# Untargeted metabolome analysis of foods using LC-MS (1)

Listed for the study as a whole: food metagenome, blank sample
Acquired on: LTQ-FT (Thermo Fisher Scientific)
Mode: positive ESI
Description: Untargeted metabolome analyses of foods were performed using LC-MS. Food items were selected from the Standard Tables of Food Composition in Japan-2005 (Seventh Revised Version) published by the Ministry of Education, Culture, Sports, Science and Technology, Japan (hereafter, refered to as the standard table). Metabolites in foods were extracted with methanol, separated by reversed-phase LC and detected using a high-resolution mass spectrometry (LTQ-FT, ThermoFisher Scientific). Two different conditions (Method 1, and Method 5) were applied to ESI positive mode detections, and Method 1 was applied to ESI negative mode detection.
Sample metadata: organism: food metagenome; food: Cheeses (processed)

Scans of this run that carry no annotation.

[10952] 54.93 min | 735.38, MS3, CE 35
226.9893/8.3
298.1689/4.7
326.1993/30.7
425.2324/10.9
453.1708/5.9
471.2187/9.1
473.3238/1.9
483.4135/1.1
491.2833/91.0
542.3074/15.1
552.3281/5.1
570.3194/100.0
638.3519/5.9
689.6545/1.4
716.9075/1.9
717.5217/13.0

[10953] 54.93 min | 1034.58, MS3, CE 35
397.2871/8.0
425.4734/11.7
465.3501/13.1
471.3671/18.6
472.4689/5.4
570.3481/32.6
620.4570/10.4
641.3345/5.2
675.3757/6.9
691.3326/15.4
699.4713/5.0
709.4406/22.4
717.4089/15.0
719.5026/24.1
740.4473/16.5
762.3624/10.2
770.3807/7.3
772.5110/12.3
788.4639/5.6
790.4509/42.3
808.3948/8.2
838.8213/8.2
846.4139/8.7
864.4553/26.9
887.7217/6.8
892.4178/26.5
917.4268/7.8
919.5140/8.2
935.3875/39.1
961.4978/7.3
963.4136/34.9
972.5223/5.6
973.4883/5.2
989.4806/14.6
1006.5186/100.0
1016.4407/70.0

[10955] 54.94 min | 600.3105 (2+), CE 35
265.1959/2.4
267.1490/1.4
295.1384/6.7
318.1839/1.2
349.2494/2.0
394.2050/14.8
420.3092/2.4
437.2414/11.0
465.2305/54.8
468.1844/1.3
491.3647/49.5
503.7806/5.7
517.7331/22.0
534.4338/1.6
541.5927/1.6
562.4040/7.0
570.2430/1.2
638.5379/5.4
641.5923/1.0
664.4802/1.1
709.3859/77.8
735.3893/100.0
806.5130/23.6
905.6247/2.0
935.5053/26.9
1034.5485/69.4
1082.6829/1.8

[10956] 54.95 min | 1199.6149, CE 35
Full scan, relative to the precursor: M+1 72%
397.2050/1.5
425.3890/1.9
453.3236/1.1
465.1819/1.2
471.2780/3.1
473.3353/1.2
491.3641/21.8
496.4592/2.2
539.1790/1.1
542.3475/2.4
552.0203/1.1
562.3273/1.6
567.2898/1.7
570.4064/11.2
610.5267/1.2
638.5551/3.0
641.3499/4.8
664.6039/1.1
681.4802/3.6
691.4571/1.7
709.4261/31.0
717.3331/1.9
719.4365/2.7
735.3906/100.0
740.4193/1.4
790.4267/5.4
806.4085/34.6
864.2855/1.2
905.4053/6.5
917.4720/2.2
935.4679/18.7
963.6327/1.9
1006.5680/2.7
1016.6410/3.7
1034.5437/76.4
1181.3975/5.1

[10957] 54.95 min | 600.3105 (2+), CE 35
265.1917/3.4
267.1852/1.6
295.1058/6.2
318.1361/1.8
349.3638/1.2
366.2123/1.8
394.0966/18.0
395.1572/1.3
437.0934/9.2
438.3041/1.8
465.2098/62.3
466.2956/9.5
468.1815/2.5
468.8453/1.1
491.2780/50.4
492.4084/6.3
503.9360/5.2
517.8902/33.1
562.3294/7.1
577.2297/1.4
638.4549/7.6
709.3547/77.2
710.4370/17.0
735.3727/100.0
736.4203/26.0
806.3956/17.8
807.5827/7.2
905.6703/2.8
935.3620/23.8
936.3901/6.8
1034.4877/65.8
1035.5398/23.6
1082.5771/1.9

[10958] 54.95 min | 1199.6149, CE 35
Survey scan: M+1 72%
425.4068/2.0
465.2252/1.9
471.3108/2.8
491.2503/15.8
492.3466/1.5
496.3251/2.2
542.2449/1.4
562.3353/1.8
567.3126/3.1
570.3818/13.1
610.3857/1.5
638.3331/3.7
639.3647/1.3
641.4940/3.9
681.2795/3.7
691.4745/1.3
709.4095/29.8
710.3824/6.3
717.3998/1.8
719.3097/1.7
735.4094/100.0
736.4020/18.7
790.3141/3.3
806.3919/35.7
807.3982/8.3
864.4337/2.0
905.3584/6.4
935.4453/13.0
936.5677/5.3
963.5635/2.5
1006.5004/3.9
1016.5828/1.9
1034.5021/78.5
1035.5859/25.3
1181.5769/7.9
1182.4768/3.4

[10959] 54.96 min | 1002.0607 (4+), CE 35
528.4169/1.1
936.2170/1.3
964.9128/1.5
969.3999/2.2
984.5980/1.2
985.4705/1.7
1024.9240/1.1
1229.7572/2.8
1857.4716/1.2
1892.8479/1.7
1895.3591/1.8
1900.8121/1.5
1916.5941/1.4
1918.8019/1.3
1934.8065/1.6
1937.9198/5.1
1957.3469/1.6
1961.2726/2.1
1974.3033/3.0
1975.8654/2.3
1979.6799/1.6
1984.0446/1.6
1985.6722/1.6
1992.1384/100.0
1994.4139/3.4
1995.6184/7.6
1998.3451/34.4
1999.7004/1.4

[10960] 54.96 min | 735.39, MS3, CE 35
226.9761/11.8
265.3597/3.0
298.1763/1.5
326.1501/24.9
425.3627/9.1
443.3129/1.5
453.2365/6.4
471.2920/11.9
473.1448/1.5
491.3442/100.0
542.3205/6.9
552.4267/5.4
570.3858/81.9
638.4366/8.2
689.4048/1.6
717.4978/5.1

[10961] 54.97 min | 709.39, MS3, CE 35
245.1898/4.4
262.3334/1.9
321.4525/2.0
333.3931/2.5
349.4830/1.8
366.0994/3.7
392.1553/10.0
394.2489/6.0
415.3404/2.4
420.2733/11.0
437.5159/5.5
463.4506/5.1
465.1127/11.7
496.2775/7.7
511.4529/5.6
517.2147/6.6
534.3266/3.3
539.3491/19.3
562.4382/26.9
565.3820/3.9
567.3414/25.9
569.2969/2.4
582.4854/1.9
584.4719/2.1
594.4761/2.5
610.3698/44.3
612.3054/6.2
620.2219/3.0
636.2974/4.4
638.4787/39.3
640.6697/4.3
647.6503/1.5
664.5005/26.4
681.4734/100.0
690.8530/3.6
691.4973/15.6

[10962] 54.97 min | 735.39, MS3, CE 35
227.0317/4.7
265.0617/2.5
297.9850/2.0
326.2023/26.5
394.3510/2.4
425.4078/8.5
428.2720/1.1
453.2237/11.6
471.3008/10.5
473.4303/3.0
491.2811/100.0
542.3275/11.1
552.3108/3.7
570.3074/90.3
638.2364/4.7
717.4050/3.8

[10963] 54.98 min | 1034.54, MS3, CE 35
425.3745/8.0
465.1106/6.9
471.3242/8.8
539.4890/9.0
552.2273/7.5
562.4222/7.7
567.4537/7.4
570.2371/10.6
602.3388/6.8
620.3956/12.7
638.4922/7.6
641.4626/11.2
658.4046/8.0
674.2845/7.3
675.5193/7.2
681.3285/11.1
691.4252/14.6
709.5863/20.3
717.4086/23.4
719.5103/26.4
762.4775/16.1
770.4579/7.2
772.5773/16.9
788.4834/14.9
790.4774/77.2
808.3007/20.1
846.5217/7.8
864.5167/61.5
887.3082/12.4
892.5503/24.3
917.4363/7.4
935.5618/43.0
963.3480/53.7
989.3862/19.8
1006.5676/82.1
1016.5842/100.0

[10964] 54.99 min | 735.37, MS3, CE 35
226.9610/5.6
244.9646/1.7
265.3622/2.8
298.0900/2.6
308.1958/1.3
326.1775/32.0
329.2299/1.4
344.0406/3.9
425.2585/5.9
441.4108/2.4
453.1439/18.3
471.3667/21.2
473.2292/1.7
491.3503/100.0
503.0849/1.4
524.3646/1.9
542.2466/8.9
551.8989/3.7
552.5580/4.4
570.3408/87.2
600.4987/1.8
620.7084/1.1
638.4804/2.1
689.6276/1.1
717.4239/11.1

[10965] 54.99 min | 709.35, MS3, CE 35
217.0639/3.0
245.1990/5.1
273.0596/4.3
316.0792/2.3
349.3032/2.6
392.2036/16.0
394.4219/3.3
397.5135/2.7
409.5018/3.9
420.1805/3.5
435.4456/10.4
436.9618/3.8
463.1016/7.7
465.3026/8.5
491.5565/2.1
494.3014/2.5
496.1502/8.8
511.1023/8.7
517.4979/4.2
521.5687/3.9
539.3800/18.9
541.2409/3.5
551.3045/6.3
562.4514/27.3
567.3512/21.0
572.3198/4.4
590.4079/8.9
610.2601/23.9
612.4943/5.3
622.4109/2.5
636.5429/11.6
638.2415/28.4
640.3943/5.0
664.3101/29.7
681.4183/100.0
691.4453/18.5

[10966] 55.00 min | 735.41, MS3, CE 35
227.0728/9.3
245.0898/1.0
265.1265/2.0
297.9991/1.7
326.2305/25.3
425.3879/9.2
428.3474/1.3
453.0721/8.7
455.1785/1.1
471.2506/17.1
491.2583/100.0
524.3834/1.1
542.5098/9.6
552.4577/2.7
570.3959/81.3
638.4310/1.2
689.5649/1.5
717.4563/6.7

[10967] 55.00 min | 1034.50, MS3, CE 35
326.1719/7.4
425.3405/5.0
455.5681/5.0
465.1251/4.6
471.3927/20.0
564.3361/10.8
574.3392/4.9
604.1140/8.4
620.2871/10.8
641.3043/5.7
691.2440/6.1
701.4299/14.4
709.4379/18.5
717.3589/29.4
719.5380/35.5
740.4745/11.9
743.4041/7.5
747.3856/5.7
767.3650/5.3
772.4179/5.0
788.4965/7.2
790.3800/44.4
842.5990/10.0
846.2947/10.9
864.4269/27.6
887.5630/7.2
892.2805/15.8
892.8948/9.7
935.4087/51.7
937.1981/4.8
963.4292/33.5
988.4548/8.2
989.5100/19.5
998.3754/14.7
1006.5686/100.0
1016.5906/69.1

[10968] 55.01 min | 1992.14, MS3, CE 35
1815.6355/2.9
1829.0769/1.9
1832.9189/10.1
1839.0559/2.4
1841.6675/2.1
1857.5830/4.8
1866.8418/3.3
1873.9331/12.8
1884.5349/43.1
1889.2239/2.8
1898.6614/3.0
1907.2588/100.0
1911.0967/2.2
1912.6829/2.4
1917.7705/10.8
1918.9768/9.9
1927.5291/2.4
1928.4441/20.3
1930.6521/5.0
1933.0920/4.3
1936.3044/10.2
1938.8284/3.6
1940.8301/2.2
1951.0603/12.2
1953.7429/2.2
1958.4092/3.1
1961.8162/35.7
1963.4304/68.8
1967.7822/7.4
1971.7288/15.2
1974.3042/10.6
1977.6880/2.0
1980.1228/9.0
1982.5105/1.6
1986.0085/3.1
1988.3435/2.4

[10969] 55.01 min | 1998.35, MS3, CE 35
1721.0415/8.7
1832.2495/14.4
1853.0667/31.4
1864.9116/4.0
1866.3291/13.7
1879.3652/4.8
1880.8225/12.1
1889.0120/8.7
1891.3931/42.2
1898.7686/4.2
1900.8293/4.2
1901.6553/4.3
1916.8457/4.8
1930.5891/4.7
1932.2600/4.1
1933.5698/17.7
1936.2844/3.4
1938.4529/38.2
1942.6860/9.7
1944.5515/9.3
1949.0627/100.0
1949.9343/6.7
1953.1321/5.2
1953.9951/3.7
1959.9351/14.5
1962.4045/54.4
1965.3967/4.8
1966.0430/11.2
1969.7415/5.1
1974.3333/14.5
1977.6716/6.8
1980.9968/7.3
1982.7700/10.7
1988.4592/6.5
1993.7437/3.4
1996.4685/26.8

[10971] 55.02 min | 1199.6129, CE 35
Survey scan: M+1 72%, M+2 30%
425.3688/2.2
465.2027/1.1
471.2828/3.1
491.3293/16.1
496.2537/1.1
539.2273/1.0
542.3247/3.2
552.3040/1.2
562.4004/1.2
567.3461/2.4
570.3300/15.5
610.3382/1.3
620.5464/1.3
638.3740/3.6
641.2808/4.0
664.3093/1.4
681.4210/3.6
691.4366/1.2
709.3591/27.3
717.4888/2.0
719.3656/2.2
735.3973/100.0
740.5502/1.4
790.4062/5.6
806.4504/30.9
864.4442/2.1
905.3948/4.1
907.5377/1.3
917.5341/1.6
935.5337/14.5
937.3616/1.7
963.7156/1.9
1006.4736/4.1
1016.6230/4.0
1034.4113/77.6
1181.5398/8.7

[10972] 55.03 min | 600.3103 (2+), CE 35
265.1163/2.1
295.1797/5.1
366.2321/1.9
394.1104/13.3
420.2362/1.9
436.6972/1.3
437.3439/7.2
465.2291/56.9
468.2803/1.9
491.3629/41.9
503.7744/4.8
517.7297/21.5
534.4830/1.5
542.0159/1.1
562.3794/6.3
570.3099/1.2
638.3751/4.9
709.4532/67.4
735.3842/100.0
740.4400/1.1
806.5342/21.6
905.3790/2.4
935.4167/23.5
1034.4568/62.2

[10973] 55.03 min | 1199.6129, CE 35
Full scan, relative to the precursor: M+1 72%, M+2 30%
425.4359/2.1
471.3315/4.2
491.2734/18.3
492.3890/2.3
542.4529/2.0
562.4005/2.3
567.4338/2.3
570.3358/10.4
571.3464/2.0
610.3503/1.6
638.3094/2.9
641.3601/2.4
664.3776/1.6
681.4376/4.0
691.4732/2.5
709.3553/29.9
710.3481/4.8
719.5245/1.5
735.4195/100.0
736.4246/18.1
790.3074/3.3
806.3649/36.7
807.4855/6.3
864.5011/1.5
905.4792/4.2
906.5306/1.6
917.5835/1.6
935.4913/17.4
936.4163/3.3
963.5854/2.3
1006.4236/2.3
1016.4700/2.4
1034.4778/67.4
1035.6097/20.4
1181.5560/6.3
1182.6000/2.5

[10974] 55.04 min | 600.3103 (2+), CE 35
265.2009/3.9
295.0167/4.4
326.1555/1.3
349.2819/1.4
394.1973/13.9
395.3178/2.1
420.3458/2.0
437.1559/12.7
465.1661/59.1
466.2998/7.3
468.5234/2.2
473.0921/1.1
491.2702/41.1
492.3480/4.9
503.8993/3.1
517.7388/17.6
518.4095/2.9
534.8533/1.1
562.4354/3.8
567.3257/1.3
570.3820/1.4
638.3542/5.8
681.2331/1.2
709.3277/68.3
710.4404/19.2
735.4022/100.0
736.4891/21.8
806.4658/22.9
807.3663/5.9
905.4033/2.5
935.4521/26.1
936.4135/9.7
1034.5007/55.5
1035.4988/20.4
1049.6387/1.1
1082.6416/1.1

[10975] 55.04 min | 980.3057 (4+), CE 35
583.3938/11.5
620.3027/11.7
853.4185/9.7
863.1985/11.4
908.3724/15.9
924.7247/76.2
927.7501/22.2
947.5577/93.8
949.6316/10.5
960.6139/60.9
1032.5726/18.6
1035.7513/16.4
1039.4177/24.2
1154.4365/18.2
1243.4216/14.9
1440.1056/14.5
1614.8456/11.6
1820.6656/17.6
1903.6969/21.9
1923.1447/43.4
1933.1205/100.0
1936.7230/34.6
1941.7391/22.3
1944.9690/45.4
1948.2131/44.9
1954.3153/91.4
1955.3807/17.1
1956.8141/43.0
1968.3131/14.4
1970.1515/47.2
1971.8551/11.0
1976.5667/19.2
1982.6492/87.2
1995.4479/19.5
1996.2592/81.1
1997.7581/15.1

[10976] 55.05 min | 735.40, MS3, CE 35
227.1325/9.1
245.1777/1.3
262.9662/1.8
265.3708/1.3
298.0070/1.5
308.3008/1.8
326.0835/40.2
425.3140/17.9
427.1917/1.1
453.1814/14.2
471.2769/25.7
473.1373/1.6
491.2266/99.5
542.4029/17.0
552.2202/2.2
570.4036/100.0
588.4109/1.3
638.4273/12.7
717.4394/7.3

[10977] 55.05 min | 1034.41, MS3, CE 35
326.1182/6.5
425.2018/13.0
453.3999/6.3
471.3195/16.5
473.2904/9.6
488.4661/7.7
490.2648/6.1
505.2420/7.6
542.3203/8.1
559.2340/6.2
570.4619/10.9
575.9037/6.4
620.2771/11.9
637.5073/8.0
641.3645/9.3
661.6034/6.2
681.4316/17.7
709.2991/14.4
717.2076/27.8
719.4238/15.6
770.4077/14.2
772.4834/13.2
788.2563/9.3
790.3800/100.0
808.6104/6.3
846.3063/12.0
864.5637/26.0
887.5170/9.7
892.5969/13.8
917.4548/28.0
935.6001/18.3
945.3798/7.4
963.5270/48.9
988.9552/7.7
1006.4001/82.2
1016.5087/84.1

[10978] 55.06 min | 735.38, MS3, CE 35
202.5168/1.6
227.1286/4.1
298.1486/4.7
326.1740/33.1
374.3351/2.9
425.3364/7.6
453.8212/1.2
455.3053/1.3
471.4374/17.0
473.2346/2.5
491.2944/100.0
542.1546/10.5
552.3120/7.3
570.4109/72.6
638.4453/10.3
650.0175/2.5
689.5733/1.4
717.4121/12.8

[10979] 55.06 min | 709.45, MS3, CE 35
245.1394/2.5
273.1526/3.1
316.0513/4.2
318.5403/3.5
344.2656/2.5
349.2076/4.7
360.4013/3.5
364.4476/3.7
366.2635/3.1
392.0995/12.0
393.9569/3.5
409.2169/7.4
420.4630/7.2
437.3046/3.3
463.2667/23.9
465.1998/15.3
496.3220/17.3
511.4927/10.7
513.3218/5.0
517.3197/7.0
539.3243/46.1
551.3098/4.3
562.3843/42.1
567.2994/30.4
590.5150/6.5
610.2857/28.2
612.3827/3.3
621.9193/4.1
622.6884/3.4
636.5181/8.6
638.3665/60.1
664.3723/42.9
674.2686/5.7
681.4280/100.0
691.3106/34.4
691.9207/4.6

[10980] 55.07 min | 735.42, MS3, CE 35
227.1132/8.5
245.0723/2.1
265.1324/1.9
326.2082/27.2
404.5073/1.7
425.2811/5.9
453.3937/3.0
455.1844/1.0
471.2576/7.1
491.3671/100.0
542.4431/8.4
551.8953/1.5
552.5049/2.1
570.3649/72.1
638.4512/3.6
689.5670/1.8
717.5118/4.6

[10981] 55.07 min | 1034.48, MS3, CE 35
326.1292/11.2
348.9870/11.5
443.4148/9.9
471.3920/19.2
542.2528/7.4
552.2629/14.1
564.3118/8.7
570.4023/5.7
620.3627/12.1
671.3138/8.0
691.5425/5.6
699.6982/11.8
701.2607/10.7
709.4644/24.4
717.4992/30.1
719.1729/21.5
719.8964/11.3
737.5848/6.3
740.2295/9.7
762.5388/7.4
772.6502/26.2
788.5042/9.8
790.3571/69.8
808.4391/12.3
842.5840/8.9
846.3214/7.4
864.5048/18.3
887.4974/16.0
892.2800/5.3
905.5287/5.4
917.3292/13.3
935.5776/47.1
963.5343/47.0
989.4164/21.5
1006.6338/100.0
1016.3237/59.2

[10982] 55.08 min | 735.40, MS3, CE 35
217.3661/1.5
227.0602/12.5
273.3277/1.2
297.9628/1.9
308.2040/2.0
310.5659/1.1
326.1505/33.9
343.3817/1.0
360.2701/2.3
404.3392/1.6
425.3962/9.7
428.2917/1.4
453.2136/6.5
455.1663/1.3
471.2324/9.6
472.4263/1.2
473.3401/1.7
491.3303/100.0
524.5870/1.4
542.4230/8.4
552.4088/6.3
570.3563/92.4
638.4476/6.3
717.6063/6.7

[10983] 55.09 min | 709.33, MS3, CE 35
245.2392/6.7
295.0636/6.7
312.5992/2.1
321.0881/2.4
391.9713/5.0
394.1663/5.4
409.2644/2.3
415.2489/2.8
420.2465/5.7
437.2110/3.8
445.9199/1.9
463.0714/1.8
465.2274/10.8
475.4207/3.3
496.3369/12.3
511.4709/3.4
517.5232/11.6
539.2722/24.5
562.5228/20.9
565.4716/4.8
567.4438/23.3
582.4184/4.8
594.1905/1.9
610.2850/27.1
612.3884/2.6
620.2452/2.5
622.2936/2.1
636.4551/2.0
638.4378/38.5
640.6021/4.0
663.3637/3.2
664.4136/18.0
665.8322/1.8
681.4610/100.0
691.5178/43.8
697.8903/2.0
